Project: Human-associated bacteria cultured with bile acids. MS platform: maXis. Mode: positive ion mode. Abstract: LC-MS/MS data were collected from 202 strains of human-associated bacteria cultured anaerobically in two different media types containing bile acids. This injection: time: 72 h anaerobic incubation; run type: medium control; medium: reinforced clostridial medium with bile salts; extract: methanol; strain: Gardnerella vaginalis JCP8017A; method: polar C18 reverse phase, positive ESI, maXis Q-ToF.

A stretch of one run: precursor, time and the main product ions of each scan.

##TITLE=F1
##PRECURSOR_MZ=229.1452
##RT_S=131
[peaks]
<82.015, 2>
<84.025, 28>
<84.061, 6>
<84.942, 5>
<86.077, 76>
<87.080, 6>
<91.033, 2>
<92.024, 2>
<98.041, 1>
<100.020, 2>
<107.037, 2>
<113.946, 2>
<116.054, 100>
<116.081, 2>
<117.056, 3>
<123.033, 2>
<129.090, 2>
<130.083, 2>
<155.127, 2>
<163.076, 2>
<171.098, 2>
<180.893, 2>
<183.098, 3>
<192.891, 2>
<210.082, 2>
<211.103, 3>
<213.099, 2>
<219.993, 2>

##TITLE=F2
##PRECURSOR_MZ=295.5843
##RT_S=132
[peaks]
<84.023, 28>
<84.062, 35>
<86.078, 35>
<110.049, 19>
<120.064, 100>
<121.064, 16>
<129.087, 25>
<132.089, 12>
<153.041, 11>
<154.080, 13>
<155.106, 11>
<157.094, 10>
<163.040, 11>
<166.076, 18>
<197.093, 11>
<207.066, 14>
<225.073, 10>
<231.102, 12>
<235.088, 11>
<247.081, 12>
<253.072, 11>
<254.080, 17>
<261.080, 16>
<261.102, 15>
<265.126, 13>
<269.162, 14>
<273.130, 12>
<293.078, 11>

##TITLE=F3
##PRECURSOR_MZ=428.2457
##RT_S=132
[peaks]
<84.024, 21>
<84.060, 24>
<86.078, 35>
<93.028, 13>
<110.051, 18>
<114.050, 23>
<129.087, 12>
<130.034, 20>
<136.062, 15>
<143.071, 12>
<147.061, 33>
<166.054, 12>
<183.955, 12>
<184.093, 12>
<197.116, 20>
<203.093, 16>
<212.129, 15>
<216.124, 13>
<217.065, 14>
<228.098, 25>
<241.076, 14>
<242.106, 15>
<244.117, 100>
<267.104, 14>
<280.077, 11>
<287.082, 12>
<338.690, 11>
<346.134, 18>

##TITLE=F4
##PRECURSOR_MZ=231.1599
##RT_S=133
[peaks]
<80.029, 4>
<84.024, 17>
<84.062, 13>
<84.939, 3>
<85.029, 3>
<85.064, 3>
<86.077, 89>
<87.077, 2>
<93.028, 2>
<110.055, 8>
<111.055, 2>
<116.053, 100>
<117.056, 4>
<118.069, 6>
<118.922, 2>
<120.068, 3>
<121.068, 2>
<124.997, 2>
<129.088, 3>
<131.052, 2>
<132.086, 9>
<135.041, 2>
<153.001, 2>
<183.097, 3>
<185.152, 2>
<195.069, 2>
<197.088, 2>
<203.107, 2>

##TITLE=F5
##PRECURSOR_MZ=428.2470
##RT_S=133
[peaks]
<84.023, 6>
<84.062, 7>
<86.077, 14>
<95.042, 9>
<98.042, 6>
<110.053, 7>
<114.050, 6>
<120.062, 6>
<129.083, 7>
<130.034, 20>
<131.037, 7>
<136.060, 12>
<140.059, 6>
<143.067, 8>
<147.061, 83>
<148.043, 6>
<148.062, 5>
<155.068, 6>
<157.118, 11>
<158.124, 6>
<197.097, 7>
<198.109, 8>
<227.094, 17>
<244.120, 100>
<245.122, 9>
<246.128, 5>
<270.108, 5>
<374.205, 6>

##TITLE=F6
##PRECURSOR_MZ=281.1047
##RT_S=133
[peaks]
<84.024, 6>
<84.062, 8>
<85.019, 4>
<86.077, 12>
<91.035, 4>
<110.054, 25>
<112.003, 9>
<112.023, 7>
<113.007, 5>
<115.028, 5>
<119.036, 5>
<120.064, 100>
<121.067, 6>
<127.035, 4>
<127.995, 4>
<129.086, 12>
<130.016, 19>
<130.048, 5>
<131.051, 4>
<136.063, 8>
<138.118, 4>
<146.990, 6>
<155.065, 6>
<158.013, 24>
<164.097, 6>
<181.118, 5>
<185.097, 4>
<190.966, 4>

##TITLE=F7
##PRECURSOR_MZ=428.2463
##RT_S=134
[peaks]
<82.046, 2>
<84.024, 4>
<84.061, 8>
<86.041, 4>
<86.077, 25>
<87.081, 4>
<110.053, 3>
<114.048, 2>
<115.068, 3>
<127.075, 2>
<129.052, 2>
<129.087, 6>
<130.033, 21>
<141.088, 2>
<147.061, 56>
<148.062, 5>
<157.119, 18>
<165.043, 2>
<169.120, 2>
<171.100, 2>
<197.119, 2>
<203.095, 2>
<226.111, 3>
<227.093, 7>
<228.097, 3>
<244.119, 100>
<245.120, 9>
<329.149, 2>

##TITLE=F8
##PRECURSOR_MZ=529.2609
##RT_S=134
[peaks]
<84.023, 23>
<86.077, 36>
<110.052, 52>
<115.071, 27>
<127.072, 81>
<128.077, 25>
<129.086, 91>
<139.079, 22>
<143.065, 44>
<155.066, 75>
<168.094, 22>
<171.061, 34>
<172.094, 29>
<183.139, 21>
<187.057, 69>
<187.094, 100>
<188.097, 23>
<203.091, 84>
<216.087, 29>
<223.146, 32>
<226.101, 30>
<240.124, 28>
<244.119, 54>
<251.143, 54>
<284.110, 44>
<331.151, 27>
<424.723, 30>
<480.212, 27>

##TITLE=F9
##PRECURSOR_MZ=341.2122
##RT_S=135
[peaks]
<84.060, 9>
<86.041, 22>
<86.076, 12>
<110.054, 100>
<111.056, 8>
<112.070, 7>
<115.069, 6>
<120.063, 49>
<129.085, 13>
<130.035, 16>
<147.061, 15>
<155.076, 32>
<175.107, 9>
<177.089, 12>
<187.059, 8>
<221.093, 8>
<227.092, 24>
<244.119, 22>
<248.105, 8>
<249.087, 20>
<260.107, 9>
<266.115, 28>
<284.130, 10>
<287.114, 11>
<288.102, 24>
<305.128, 20>
<306.127, 9>
<323.138, 27>

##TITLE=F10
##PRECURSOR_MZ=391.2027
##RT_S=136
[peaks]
<84.026, 10>
<84.061, 20>
<86.040, 9>
<86.077, 19>
<102.037, 7>
<110.054, 24>
<115.068, 7>
<116.052, 8>
<120.064, 8>
<129.085, 17>
<156.060, 6>
<164.093, 11>
<167.066, 8>
<189.074, 8>
<194.107, 8>
<197.119, 7>
<212.116, 8>
<223.147, 8>
<229.143, 7>
<230.129, 100>
<231.131, 8>
<242.090, 9>
<307.157, 36>
<308.161, 8>
<309.176, 16>
<355.179, 23>
<356.185, 7>
<373.191, 12>

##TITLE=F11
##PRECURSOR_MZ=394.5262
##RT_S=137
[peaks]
<84.025, 53>
<84.061, 36>
<86.041, 12>
<86.077, 38>
<102.037, 33>
<110.054, 100>
<120.063, 15>
<129.086, 46>
<130.034, 48>
<136.060, 14>
<143.065, 12>
<148.046, 43>
<157.084, 10>
<178.119, 21>
<187.096, 17>
<189.075, 13>
<223.144, 70>
<230.129, 26>
<231.130, 13>
<240.125, 13>
<251.141, 32>
<309.173, 30>
<310.172, 10>
<356.186, 14>
<357.194, 12>
<361.193, 32>
<376.186, 19>
<379.201, 13>

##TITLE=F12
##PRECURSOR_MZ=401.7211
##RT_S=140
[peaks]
<84.025, 7>
<84.061, 49>
<86.041, 7>
<86.077, 20>
<110.053, 13>
<120.065, 7>
<129.086, 42>
<130.034, 21>
<136.060, 39>
<143.104, 9>
<147.062, 59>
<171.100, 7>
<181.122, 18>
<182.118, 7>
<183.135, 17>
<197.116, 8>
<200.128, 10>
<219.139, 8>
<227.092, 21>
<233.119, 23>
<244.119, 100>
<245.119, 11>
<247.133, 7>
<261.116, 15>
<281.189, 24>
<282.172, 10>
<299.199, 44>
<396.255, 16>

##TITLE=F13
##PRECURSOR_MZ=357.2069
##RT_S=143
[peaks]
<84.025, 45>
<84.061, 39>
<86.077, 82>
<102.037, 18>
<110.054, 26>
<115.070, 29>
<116.055, 11>
<120.064, 13>
<129.086, 100>
<130.035, 13>
<136.060, 8>
<143.105, 16>
<148.045, 37>
<183.136, 18>
<187.095, 30>
<197.118, 15>
<198.111, 29>
<210.150, 9>
<226.108, 89>
<227.112, 13>
<228.160, 10>
<242.138, 8>
<261.137, 9>
<272.128, 14>
<294.173, 14>
<325.213, 8>
<339.196, 14>
<342.241, 13>

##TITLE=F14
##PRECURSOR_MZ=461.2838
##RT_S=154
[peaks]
<84.061, 2>
<86.077, 9>
<101.053, 5>
<104.035, 6>
<110.054, 31>
<112.059, 3>
<116.054, 2>
<120.064, 5>
<129.085, 3>
<138.049, 3>
<143.104, 2>
<157.083, 35>
<158.084, 4>
<178.120, 6>
<183.138, 7>
<197.115, 2>
<205.089, 20>
<206.094, 2>
<206.117, 2>
<211.132, 3>
<221.118, 3>
<223.144, 22>
<224.149, 3>
<229.144, 100>
<230.147, 14>
<233.087, 3>
<251.141, 13>
<252.141, 2>

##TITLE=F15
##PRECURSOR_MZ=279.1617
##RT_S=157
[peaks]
<84.061, 2>
<86.077, 53>
<91.035, 8>
<102.029, 1>
<103.036, 6>
<104.033, 2>
<107.034, 6>
<114.073, 2>
<119.041, 1>
<120.064, 100>
<121.047, 2>
<121.069, 8>
<130.050, 1>
<131.036, 2>
<131.828, 1>
<136.060, 17>
<137.062, 2>
<143.047, 1>
<147.028, 2>
<149.009, 1>
<164.054, 2>
<166.074, 5>
<171.101, 2>
<224.168, 1>
<231.108, 1>
<232.129, 2>
<234.153, 2>
<263.118, 1>

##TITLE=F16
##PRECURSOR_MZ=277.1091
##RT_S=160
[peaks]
<84.025, 25>
<86.077, 4>
<91.035, 4>
<92.041, 1>
<103.036, 2>
<107.031, 5>
<118.050, 1>
<120.064, 100>
<121.047, 1>
<121.068, 7>
<126.034, 1>
<131.036, 3>
<136.060, 13>
<147.053, 2>
<156.879, 1>
<166.072, 10>
<171.100, 2>
<172.062, 1>
<179.133, 1>
<185.049, 1>
<186.078, 2>
<204.127, 2>
<231.101, 4>
<232.116, 1>

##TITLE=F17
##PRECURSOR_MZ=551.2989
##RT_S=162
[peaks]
<86.077, 9>
<120.065, 2>
<126.038, 4>
<136.060, 2>
<141.088, 4>
<155.104, 4>
<183.100, 4>
<187.095, 2>
<195.101, 4>
<200.128, 38>
<201.129, 5>
<211.135, 3>
<213.111, 2>
<215.128, 3>
<222.108, 2>
<228.122, 10>
<229.144, 49>
<230.147, 4>
<263.134, 2>
<286.166, 2>
<325.180, 4>
<326.201, 100>
<327.204, 13>
<389.207, 4>
<389.700, 3>
<437.732, 17>
<438.236, 7>
<438.735, 3>

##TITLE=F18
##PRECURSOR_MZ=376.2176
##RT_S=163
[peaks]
<85.022, 3>
<86.077, 30>
<103.036, 3>
<104.033, 3>
<110.054, 4>
<115.069, 3>
<120.064, 39>
<121.067, 11>
<132.062, 2>
<132.082, 3>
<143.110, 3>
<146.047, 2>
<166.070, 3>
<169.121, 2>
<183.134, 21>
<184.134, 4>
<185.153, 7>
<188.059, 4>
<217.123, 9>
<229.144, 100>
<230.144, 12>
<233.099, 2>
<233.156, 3>
<245.118, 6>
<251.141, 3>
<252.135, 3>
<264.131, 3>
<376.220, 4>

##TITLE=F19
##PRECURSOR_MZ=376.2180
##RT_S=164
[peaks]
<84.025, 4>
<86.078, 28>
<98.043, 3>
<103.036, 6>
<120.064, 72>
<121.066, 8>
<129.085, 3>
<132.066, 4>
<159.080, 4>
<166.071, 3>
<169.121, 11>
<172.107, 3>
<183.138, 18>
<185.152, 12>
<188.060, 5>
<201.132, 3>
<213.153, 3>
<216.105, 3>
<217.123, 12>
<226.105, 5>
<229.144, 100>
<230.148, 12>
<245.118, 3>
<263.133, 4>
<279.156, 4>
<303.133, 3>
<313.099, 3>
<343.187, 4>

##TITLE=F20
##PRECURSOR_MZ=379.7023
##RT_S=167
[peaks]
<84.024, 8>
<86.077, 6>
<102.037, 22>
<118.069, 26>
<120.064, 31>
<143.102, 34>
<169.083, 13>
<169.118, 7>
<171.099, 18>
<183.098, 8>
<185.151, 11>
<194.112, 9>
<197.115, 11>
<199.095, 35>
<217.123, 100>
<218.124, 11>
<227.093, 48>
<228.093, 10>
<229.108, 26>
<245.119, 67>
<246.124, 9>
<247.119, 6>
<268.156, 24>
<269.158, 6>
<316.159, 10>
<326.165, 10>
<344.177, 26>
<374.165, 6>

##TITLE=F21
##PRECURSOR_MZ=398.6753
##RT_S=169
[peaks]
<84.025, 15>
<86.077, 7>
<110.054, 16>
<129.088, 9>
<132.085, 8>
<153.055, 7>
<155.063, 6>
<183.101, 10>
<221.095, 6>
<222.092, 10>
<226.104, 11>
<245.128, 7>
<253.106, 7>
<270.181, 7>
<285.125, 10>
<294.122, 11>
<301.097, 7>
<307.096, 8>
<326.138, 100>
<327.141, 18>
<340.132, 14>
<341.150, 9>
<342.184, 7>
<344.203, 7>
<349.137, 29>
<352.193, 7>
<369.132, 7>
<398.673, 16>

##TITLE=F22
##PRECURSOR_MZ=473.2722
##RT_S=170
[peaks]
<86.077, 16>
<87.082, 3>
<103.035, 2>
<110.056, 2>
<116.055, 3>
<120.064, 11>
<129.084, 3>
<141.085, 2>
<153.086, 2>
<155.102, 2>
<166.077, 3>
<169.119, 4>
<173.114, 3>
<182.096, 2>
<183.100, 2>
<183.134, 9>
<194.082, 3>
<201.112, 4>
<211.128, 4>
<217.122, 39>
<218.125, 6>
<229.144, 100>
<230.144, 11>
<245.118, 6>
<246.124, 2>
<263.129, 3>
<264.133, 2>
<376.216, 5>

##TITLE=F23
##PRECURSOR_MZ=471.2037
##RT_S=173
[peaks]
<84.025, 27>
<84.060, 12>
<86.078, 56>
<116.055, 21>
<120.064, 31>
<129.052, 28>
<132.084, 12>
<141.088, 10>
<145.044, 10>
<157.084, 19>
<159.064, 26>
<169.085, 10>
<169.118, 10>
<171.066, 26>
<183.137, 10>
<185.080, 15>
<189.075, 34>
<207.102, 15>
<212.093, 24>
<217.072, 47>
<217.124, 16>
<229.143, 100>
<230.145, 12>
<266.103, 11>
<270.101, 12>
<315.109, 9>
<322.098, 9>
<364.112, 11>

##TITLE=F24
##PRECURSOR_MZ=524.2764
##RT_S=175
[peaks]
<86.076, 6>
<120.064, 12>
<136.059, 8>
<167.104, 5>
<171.136, 91>
<172.141, 13>
<195.101, 5>
<199.133, 28>
<200.138, 8>
<217.123, 5>
<229.145, 5>
<235.094, 4>
<245.104, 6>
<342.176, 6>
<361.179, 4>
<376.677, 61>
<377.180, 35>
<377.683, 4>
<395.147, 6>
<425.206, 100>
<425.707, 47>
<426.205, 20>
<426.708, 4>
<427.269, 4>
<455.261, 7>
<480.262, 10>
<508.241, 25>
<509.253, 6>

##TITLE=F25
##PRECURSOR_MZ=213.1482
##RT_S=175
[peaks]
<79.033, 13>
<84.060, 23>
<85.020, 11>
<86.076, 74>
<97.072, 12>
<98.043, 11>
<98.079, 15>
<100.055, 14>
<110.960, 11>
<112.056, 10>
<113.018, 32>
<114.008, 9>
<114.028, 17>
<114.076, 43>
<125.042, 10>
<126.077, 9>
<140.092, 8>
<140.128, 100>
<141.132, 16>
<154.064, 8>
<155.063, 10>
<163.072, 10>
<178.021, 10>
<185.098, 9>
<202.077, 10>
<202.830, 8>
<211.133, 9>
<213.151, 23>

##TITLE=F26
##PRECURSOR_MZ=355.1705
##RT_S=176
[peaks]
<86.077, 31>
<169.121, 26>
<171.134, 100>
<172.149, 20>
<177.085, 24>
<197.097, 23>
<197.116, 22>
<273.069, 21>
<282.067, 43>
<297.144, 21>
<300.092, 20>
<319.110, 31>
<320.146, 85>
<338.151, 26>
<346.173, 34>
<346.663, 41>
<347.164, 54>
<353.152, 36>

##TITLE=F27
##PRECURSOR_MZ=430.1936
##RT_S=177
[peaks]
<84.024, 5>
<86.082, 8>
<102.035, 9>
<188.057, 5>
<213.114, 6>
<215.126, 5>
<217.123, 6>
<245.171, 6>
<270.120, 5>
<287.148, 6>
<308.133, 5>
<310.125, 4>
<310.156, 27>
<316.135, 7>
<330.134, 9>
<338.164, 5>
<368.166, 4>
<379.193, 5>
<380.163, 7>
<380.661, 100>
<381.162, 37>
<381.662, 7>
<383.189, 5>
<407.184, 7>
<407.698, 5>
<420.151, 6>
<423.189, 6>
<430.192, 43>

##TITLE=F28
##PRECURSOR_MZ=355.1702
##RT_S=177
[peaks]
<86.076, 57>
<98.044, 38>
<129.047, 30>
<129.090, 23>
<130.054, 35>
<132.085, 27>
<171.138, 69>
<181.102, 23>
<185.117, 31>
<195.109, 29>
<197.112, 29>
<199.108, 25>
<200.135, 30>
<207.106, 23>
<226.101, 35>
<270.105, 26>
<283.049, 33>
<297.134, 100>
<310.150, 24>
<311.077, 27>
<316.078, 25>
<321.141, 30>
<337.147, 29>
<338.144, 35>
<346.669, 82>
<347.167, 100>
<347.662, 31>
<353.156, 23>

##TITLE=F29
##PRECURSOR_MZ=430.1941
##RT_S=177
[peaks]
<84.025, 16>
<86.077, 16>
<98.043, 7>
<102.040, 7>
<120.064, 10>
<151.073, 6>
<194.107, 6>
<205.087, 9>
<218.127, 7>
<270.124, 26>
<287.149, 11>
<296.153, 8>
<309.125, 6>
<310.152, 55>
<316.135, 14>
<330.131, 7>
<342.135, 8>
<342.669, 7>
<349.147, 10>
<357.188, 6>
<380.156, 8>
<380.657, 100>
<381.158, 37>
<381.662, 23>
<407.188, 9>
<423.189, 7>
<424.193, 11>
<430.195, 73>

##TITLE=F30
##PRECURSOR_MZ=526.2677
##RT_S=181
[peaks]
<86.074, 7>
<116.057, 6>
<120.065, 11>
<136.060, 16>
<155.066, 21>
<183.135, 11>
<216.114, 9>
<217.128, 12>
<229.145, 100>
<230.145, 11>
<245.118, 19>
<286.169, 6>
<325.147, 7>
<341.145, 26>
<343.157, 10>
<361.167, 11>
<365.198, 6>
<371.157, 11>
<372.151, 10>
<379.183, 7>
<382.653, 7>
<383.237, 13>
<389.167, 14>
<399.191, 20>
<400.206, 6>
<425.208, 12>
<425.707, 13>
<426.709, 8>

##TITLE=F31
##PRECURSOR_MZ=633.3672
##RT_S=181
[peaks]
<86.077, 20>
<114.041, 17>
<129.086, 30>
<136.059, 40>
<141.091, 16>
<169.119, 29>
<173.113, 19>
<183.137, 24>
<197.114, 27>
<211.130, 15>
<213.112, 100>
<229.142, 46>
<230.102, 21>
<244.118, 25>
<245.119, 34>
<296.186, 17>
<310.204, 15>
<328.215, 19>
<360.189, 17>
<365.210, 18>
<371.209, 15>
<376.196, 18>
<453.239, 29>
<513.292, 18>
<522.265, 20>
<550.294, 15>
<563.291, 17>
<608.336, 16>

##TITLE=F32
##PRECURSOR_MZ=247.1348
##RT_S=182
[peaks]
<84.062, 6>
<98.043, 8>
<100.061, 13>
<104.988, 6>
<105.051, 23>
<113.017, 19>
<113.092, 10>
<114.024, 7>
<120.064, 100>
<121.066, 10>
<131.056, 7>
<134.083, 6>
<139.070, 7>
<141.086, 10>
<142.063, 8>
<154.005, 6>
<156.022, 6>
<156.074, 10>
<166.030, 8>
<170.051, 7>
<172.104, 7>
<173.004, 6>
<174.115, 68>
<197.116, 9>
<197.992, 7>
<202.104, 15>
<208.052, 7>
<236.049, 10>

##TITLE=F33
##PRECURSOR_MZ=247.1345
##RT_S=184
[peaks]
<93.051, 10>
<100.062, 6>
<105.049, 5>
<109.084, 6>
<118.068, 6>
<120.064, 100>
<124.069, 6>
<128.046, 5>
<130.060, 5>
<132.064, 5>
<136.027, 6>
<144.064, 5>
<149.041, 5>
<152.038, 9>
<154.061, 15>
<154.105, 5>
<166.006, 6>
<168.943, 7>
<169.110, 7>
<169.131, 9>
<174.116, 28>
<186.992, 7>
<191.069, 6>
<197.116, 9>
<203.088, 9>
<217.020, 7>
<229.037, 7>
<230.166, 6>

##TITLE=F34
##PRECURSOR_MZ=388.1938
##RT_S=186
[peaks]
<120.065, 22>
<155.067, 26>
<166.074, 17>
<171.136, 100>
<177.090, 31>
<199.131, 34>
<245.112, 17>
<264.056, 18>
<297.133, 43>
<298.139, 14>
<309.102, 12>
<320.138, 46>
<325.132, 16>
<332.182, 16>
<343.175, 13>
<346.663, 18>
<348.893, 14>
<360.159, 30>
<361.656, 37>
<363.667, 12>
<368.664, 68>
<369.165, 21>
<384.660, 33>

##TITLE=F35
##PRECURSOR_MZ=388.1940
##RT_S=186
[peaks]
<120.064, 48>
<126.038, 13>
<130.049, 14>
<171.137, 100>
<197.118, 20>
<199.130, 13>
<245.118, 12>
<263.104, 13>
<297.133, 52>
<300.091, 14>
<311.133, 12>
<320.134, 55>
<337.158, 13>
<346.162, 15>
<346.668, 27>
<347.167, 14>
<359.660, 22>
<360.657, 13>
<361.651, 17>
<367.138, 16>
<368.672, 28>
<369.139, 22>
<384.659, 14>

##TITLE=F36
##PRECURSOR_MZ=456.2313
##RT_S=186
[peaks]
<120.064, 10>
<136.060, 100>
<137.063, 7>
<138.067, 5>
<173.085, 4>
<197.116, 4>
<199.099, 8>
<217.124, 9>
<219.138, 5>
<227.091, 5>
<229.144, 12>
<235.132, 36>
<236.141, 7>
<245.116, 5>
<263.133, 6>
<290.871, 4>
<292.115, 6>
<300.163, 4>
<320.151, 5>
<325.167, 7>
<327.085, 4>
<344.174, 4>
<368.109, 4>
<383.227, 6>
<393.181, 8>
<405.206, 10>
<421.927, 4>
<440.822, 4>

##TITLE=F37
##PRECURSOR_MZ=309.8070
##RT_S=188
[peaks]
<110.053, 13>
<119.017, 12>
<119.033, 9>
<136.061, 100>
<147.026, 9>
<148.057, 8>
<213.068, 13>
<219.057, 10>
<244.096, 21>
<260.130, 8>
<264.087, 11>
<281.093, 10>
<298.100, 10>
<304.673, 8>

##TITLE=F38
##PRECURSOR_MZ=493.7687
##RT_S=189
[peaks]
<86.078, 20>
<116.053, 100>
<129.087, 24>
<136.060, 92>
<151.072, 15>
<155.066, 36>
<183.137, 55>
<193.010, 14>
<217.119, 22>
<229.142, 17>
<235.134, 67>
<252.123, 20>
<261.117, 16>
<263.127, 31>
<284.136, 14>
<310.100, 15>
<337.214, 34>
<359.149, 19>
<359.977, 15>
<365.218, 34>
<366.209, 17>
<371.202, 17>
<383.224, 14>
<386.817, 20>
<399.201, 26>
<411.019, 16>
<481.276, 18>
<492.201, 24>

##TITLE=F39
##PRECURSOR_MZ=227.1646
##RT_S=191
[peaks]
<82.034, 5>
<84.938, 4>
<86.077, 100>
<87.079, 16>
<98.078, 5>
<111.025, 5>
<113.091, 6>
<114.074, 22>
<120.069, 7>
<126.074, 5>
<135.927, 4>
<139.030, 4>
<140.899, 3>
<145.001, 5>
<145.090, 4>
<153.958, 4>
<154.145, 46>
<155.146, 6>
<167.907, 4>
<170.084, 6>
<174.893, 6>
<177.894, 5>
<181.083, 5>
<182.141, 22>
<185.009, 4>
<188.905, 4>
<199.163, 6>
<227.167, 9>

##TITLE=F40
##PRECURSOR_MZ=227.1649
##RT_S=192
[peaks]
<82.035, 5>
<84.024, 4>
<84.940, 8>
<86.077, 100>
<87.080, 4>
<97.048, 3>
<98.080, 4>
<106.973, 4>
<114.073, 16>
<125.965, 3>
<126.075, 4>
<127.098, 4>
<130.984, 4>
<134.943, 3>
<145.911, 3>
<154.144, 28>
<155.151, 6>
<169.084, 4>
<170.093, 5>
<170.950, 3>
<176.965, 7>
<182.141, 23>
<183.142, 4>
<192.982, 3>
<199.171, 12>
<207.011, 4>
<208.007, 4>
<227.165, 6>

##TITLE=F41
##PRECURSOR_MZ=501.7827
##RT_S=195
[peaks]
<86.078, 39>
<87.080, 11>
<129.087, 16>
<136.060, 29>
<155.068, 22>
<156.070, 11>
<171.135, 11>
<185.153, 19>
<186.152, 15>
<195.121, 13>
<199.170, 15>
<213.150, 35>
<217.124, 52>
<229.143, 100>
<233.118, 14>
<235.133, 14>
<244.119, 11>
<245.118, 15>
<246.121, 24>
<256.154, 16>
<286.166, 11>
<372.203, 16>
<383.225, 54>
<384.226, 24>
<398.977, 10>
<402.121, 10>
<436.682, 11>
<446.200, 14>

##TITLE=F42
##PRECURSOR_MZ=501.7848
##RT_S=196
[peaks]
<86.076, 25>
<90.116, 9>
<120.066, 17>
<121.069, 8>
<127.072, 16>
<136.062, 19>
<155.064, 9>
<155.919, 10>
<185.155, 73>
<186.154, 15>
<213.147, 35>
<217.121, 26>
<229.103, 11>
<229.141, 100>
<229.781, 10>
<245.118, 30>
<255.135, 10>
<261.114, 18>
<280.166, 10>
<286.171, 16>
<331.186, 9>
<365.221, 9>
<376.225, 11>
<382.211, 9>
<383.225, 33>
<399.207, 25>
<408.184, 25>
<499.315, 9>

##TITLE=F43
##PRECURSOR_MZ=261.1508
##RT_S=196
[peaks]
<86.078, 19>
<95.046, 4>
<103.036, 3>
<105.052, 6>
<107.047, 3>
<113.017, 9>
<114.076, 6>
<115.037, 3>
<120.063, 100>
<130.918, 4>
<131.061, 4>
<132.066, 20>
<143.066, 5>
<144.066, 4>
<146.081, 4>
<160.094, 4>
<170.086, 4>
<173.062, 4>
<176.097, 5>
<180.069, 4>
<188.129, 17>
<189.132, 10>
<196.958, 3>
<201.096, 5>
<216.130, 6>
<233.150, 11>
<259.088, 4>
<261.151, 6>

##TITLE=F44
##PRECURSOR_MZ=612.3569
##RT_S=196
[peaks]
<84.063, 16>
<86.076, 30>
<120.065, 19>
<171.135, 46>
<189.074, 17>
<197.114, 38>
<199.098, 36>
<199.134, 57>
<209.075, 15>
<213.146, 15>
<227.091, 41>
<229.111, 20>
<244.116, 16>
<245.105, 25>
<296.180, 15>
<326.165, 15>
<342.178, 25>
<344.179, 44>
<345.179, 21>
<367.266, 20>
<383.142, 15>
<427.269, 18>
<428.261, 14>
<472.288, 15>
<555.331, 14>
<566.295, 21>
<583.326, 100>
<584.331, 18>

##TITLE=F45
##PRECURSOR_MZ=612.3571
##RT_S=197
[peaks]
<86.076, 41>
<120.065, 30>
<171.137, 16>
<189.075, 17>
<197.115, 18>
<199.095, 24>
<199.135, 73>
<200.139, 19>
<201.107, 14>
<217.123, 19>
<227.095, 44>
<229.110, 19>
<229.141, 37>
<245.100, 41>
<298.200, 20>
<342.178, 15>
<344.175, 100>
<345.182, 16>
<427.266, 19>
<454.228, 17>
<455.258, 44>
<472.302, 16>
<473.298, 14>
<492.309, 18>
<574.351, 14>
<583.328, 57>
<584.316, 31>
<609.359, 15>

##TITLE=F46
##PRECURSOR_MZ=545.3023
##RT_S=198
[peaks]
<84.061, 11>
<147.097, 14>
<155.066, 24>
<173.116, 100>
<201.112, 87>
<211.092, 25>
<215.131, 17>
<217.124, 16>
<229.142, 70>
<235.135, 18>
<237.113, 15>
<245.122, 46>
<250.105, 11>
<280.158, 11>
<286.170, 27>
<287.175, 22>
<300.188, 43>
<326.194, 11>
<331.201, 15>
<337.222, 14>
<347.174, 12>
<383.224, 98>
<384.227, 28>
<389.110, 13>
<390.175, 12>
<406.786, 12>
<446.152, 15>
<453.207, 17>

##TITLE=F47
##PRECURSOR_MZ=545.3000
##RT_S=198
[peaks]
<86.076, 14>
<116.052, 15>
<136.059, 15>
<155.065, 21>
<172.096, 11>
<173.115, 38>
<183.133, 14>
<201.112, 100>
<207.054, 10>
<212.098, 16>
<217.123, 37>
<229.145, 68>
<243.093, 16>
<245.121, 28>
<256.179, 10>
<261.117, 19>
<274.096, 10>
<286.173, 16>
<299.108, 12>
<300.184, 39>
<369.139, 10>
<383.226, 37>
<399.205, 14>
<440.140, 11>
<456.177, 12>
<485.226, 12>
<501.301, 12>
<531.299, 10>

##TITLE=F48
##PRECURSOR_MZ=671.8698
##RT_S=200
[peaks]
<129.089, 22>
<136.062, 22>
<155.067, 19>
<156.059, 15>
<169.119, 73>
<197.117, 100>
<198.073, 20>
<199.098, 16>
<217.120, 15>
<229.148, 14>
<296.192, 38>
<297.190, 18>
<309.096, 14>
<341.179, 29>
<367.271, 25>
<395.260, 16>
<409.216, 17>
<426.214, 32>
<439.193, 16>
<439.285, 14>
<474.752, 15>
<474.924, 16>
<521.674, 15>
<524.289, 20>
<578.640, 18>
<599.281, 16>
<649.321, 19>
<671.868, 26>

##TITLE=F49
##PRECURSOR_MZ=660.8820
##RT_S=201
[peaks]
<84.062, 7>
<86.078, 11>
<101.052, 7>
<169.119, 13>
<183.100, 8>
<197.116, 41>
<198.117, 7>
<199.093, 18>
<227.092, 67>
<229.109, 25>
<242.143, 7>
<245.116, 11>
<247.119, 9>
<295.180, 12>
<296.191, 46>
<342.179, 9>
<343.172, 7>
<344.176, 100>
<345.180, 15>
<358.202, 9>
<395.262, 23>
<427.260, 8>
<455.260, 25>
<472.237, 8>
<486.272, 11>
<492.316, 7>
<583.321, 43>
<584.324, 13>

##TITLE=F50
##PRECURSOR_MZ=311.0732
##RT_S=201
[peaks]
<89.052, 3>
<92.030, 12>
<95.005, 2>
<108.027, 49>
<109.031, 3>
<114.058, 2>
<121.060, 2>
<125.042, 2>
<127.034, 4>
<140.035, 2>
<141.037, 3>
<146.046, 4>
<154.047, 13>
<155.054, 9>
<155.997, 33>
<156.063, 100>
<157.000, 7>
<157.059, 4>
<163.022, 2>
<170.044, 3>
<173.045, 7>
<194.085, 4>
<218.010, 8>
<230.069, 8>
<231.079, 2>
<245.093, 16>
<295.098, 3>
<311.072, 40>

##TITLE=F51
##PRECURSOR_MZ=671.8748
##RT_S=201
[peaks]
<86.076, 39>
<120.065, 43>
<129.087, 11>
<169.120, 95>
<197.116, 40>
<199.095, 11>
<237.096, 11>
<258.142, 25>
<274.147, 13>
<276.095, 12>
<296.189, 100>
<308.922, 13>
<341.172, 26>
<375.210, 11>
<379.235, 12>
<389.246, 15>
<395.266, 34>
<426.211, 11>
<474.734, 19>
<525.720, 16>
<565.199, 11>
<568.475, 12>
<580.836, 16>
<609.350, 12>
<616.327, 11>
<623.362, 11>
<653.411, 11>
<669.796, 12>
